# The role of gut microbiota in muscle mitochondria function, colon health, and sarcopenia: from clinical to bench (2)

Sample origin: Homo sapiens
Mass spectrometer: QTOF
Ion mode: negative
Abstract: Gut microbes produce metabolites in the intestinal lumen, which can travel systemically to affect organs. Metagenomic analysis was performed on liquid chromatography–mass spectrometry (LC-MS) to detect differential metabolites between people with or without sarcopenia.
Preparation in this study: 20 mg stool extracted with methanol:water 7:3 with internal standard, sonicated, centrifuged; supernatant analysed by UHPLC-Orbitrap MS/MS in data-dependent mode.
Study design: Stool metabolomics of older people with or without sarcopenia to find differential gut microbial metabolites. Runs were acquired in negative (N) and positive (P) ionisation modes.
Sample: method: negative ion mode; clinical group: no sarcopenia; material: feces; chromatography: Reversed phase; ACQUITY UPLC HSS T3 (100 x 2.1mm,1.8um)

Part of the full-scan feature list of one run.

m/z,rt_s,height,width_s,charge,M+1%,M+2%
394.113,193,5.3e2,2,-,-,-
981.015,193,4.1e2,156,-,-,-
337.142,193,3.3e2,3,-,-,-
301.165,194,1.2e3,6,-,-,-
236.056,194,1.1e3,3,-,-,-
437.109,194,5.5e2,6,-,-,-
435.093,194,3.6e2,5,-,-,-
321.101,194,7.1e2,4,-,-,-
405.118,194,6.1e2,4,-,-,-
281.106,194,4.7e2,2,-,-,-
231.069,195,1.3e3,3,-,-,-
410.034,195,9.9e2,2,-,-,-
450.005,195,5.4e2,2,-,-,-
412.032,195,4.8e2,2,-,-,-
307.122,195,7.1e2,4,-,-,-
333.134,195,5.1e2,2,-,-,-
521.175,195,3.5e2,7,-,-,-
241.107,195,3.2e2,3,-,-,-
514.891,195,2.8e2,3,-,-,-
377.124,196,6.6e2,3,-,-,-
357.214,196,5.0e2,3,-,-,-
220.846,196,3.7e2,14,-,-,-
355.057,196,6.5e2,3,-,-,-
203.092,196,5.4e2,4,-,-,-
481.920,196,4.3e2,2,-,-,-
479.923,196,3.9e2,2,-,-,-
243.081,197,1.3e3,3,-,-,-
357.057,197,3.7e2,3,-,-,-
983.991,197,2.7e2,4,-,-,-
137.061,197,1.2e3,3,-,-,-
330.203,197,8.7e2,5,-,-,-
391.103,197,6.6e2,4,-,-,-
371.229,197,4.1e2,3,-,-,-
135.046,197,4.0e2,3,-,-,-
119.037,197,2.7e2,4,-,-,-
170.884,198,4.9e2,51,-,-,-
955.967,199,3.4e2,5,-,-,-
394.926,199,7.6e2,3,-,-,-
391.951,199,5.7e2,2,-,-,-
158.847,199,4.5e2,28,-,-,-
